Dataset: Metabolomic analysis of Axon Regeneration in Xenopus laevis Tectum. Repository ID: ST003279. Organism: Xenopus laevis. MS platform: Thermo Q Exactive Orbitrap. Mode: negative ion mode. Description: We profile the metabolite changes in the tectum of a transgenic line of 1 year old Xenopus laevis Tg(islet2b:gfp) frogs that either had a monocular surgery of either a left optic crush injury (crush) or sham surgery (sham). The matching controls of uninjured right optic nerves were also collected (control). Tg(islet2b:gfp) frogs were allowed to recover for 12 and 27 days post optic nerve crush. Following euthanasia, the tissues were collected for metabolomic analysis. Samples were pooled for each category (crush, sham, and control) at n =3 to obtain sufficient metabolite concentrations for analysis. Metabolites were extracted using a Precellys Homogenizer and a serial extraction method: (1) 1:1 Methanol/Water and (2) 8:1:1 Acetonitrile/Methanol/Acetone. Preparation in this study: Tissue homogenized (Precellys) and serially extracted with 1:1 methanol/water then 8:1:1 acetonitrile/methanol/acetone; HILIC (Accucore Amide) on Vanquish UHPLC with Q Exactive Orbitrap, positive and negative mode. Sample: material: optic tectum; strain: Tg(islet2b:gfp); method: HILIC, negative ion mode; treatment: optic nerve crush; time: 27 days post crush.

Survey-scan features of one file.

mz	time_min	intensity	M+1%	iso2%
135.075	2.51	2.0e5	-	-
87.720	2.51	6.0e4	-	-
87.722	2.51	4.6e4	-	-
789.451	2.54	1.2e5	-	-
92.974	2.54	6.6e4	-	-
91.491	2.54	6.6e4	-	-
158.081	2.54	4.9e4	-	-
172.080	2.54	4.8e4	-	-
70.628	2.54	2.5e4	-	-
190.928	2.56	3.1e5	-	-
191.000	2.56	7.4e4	-	-
121.013	2.56	7.0e4	-	-
90.518	2.56	6.4e4	-	-
87.718	2.56	6.1e4	-	-
192.051	2.56	5.2e4	-	-
87.715	2.56	5.0e4	-	-
75.007	2.58	3.0e5	-	-
89.023	2.58	2.8e5	-	-
145.050	2.58	2.0e5	-	-
789.429	2.58	1.1e5	-	-
136.034	2.58	8.9e4	-	-
111.019	2.58	8.5e4	-	-
87.717	2.58	8.5e4	-	-
103.014	2.58	8.3e4	-	-
130.050	2.58	6.7e4	-	-
87.715	2.58	5.4e4	-	-
160.022	2.59	1.0e5	-	-
87.007	2.59	7.8e4	-	-
171.007	2.59	7.4e4	-	-
194.067	2.59	3.8e4	-	-
635.751	2.61	5.1e4	-	-
148.006	2.70	3.4e5	-	-
232.109	2.70	3.4e5	-	-
164.835	2.70	3.3e5	-	-
214.880	2.70	3.1e5	-	-
421.227	2.70	3.0e5	-	-
156.056	2.70	2.9e5	-	-
255.822	2.70	2.8e5	-	-
209.833	2.70	2.4e5	-	-
84.008	2.70	2.2e5	-	-
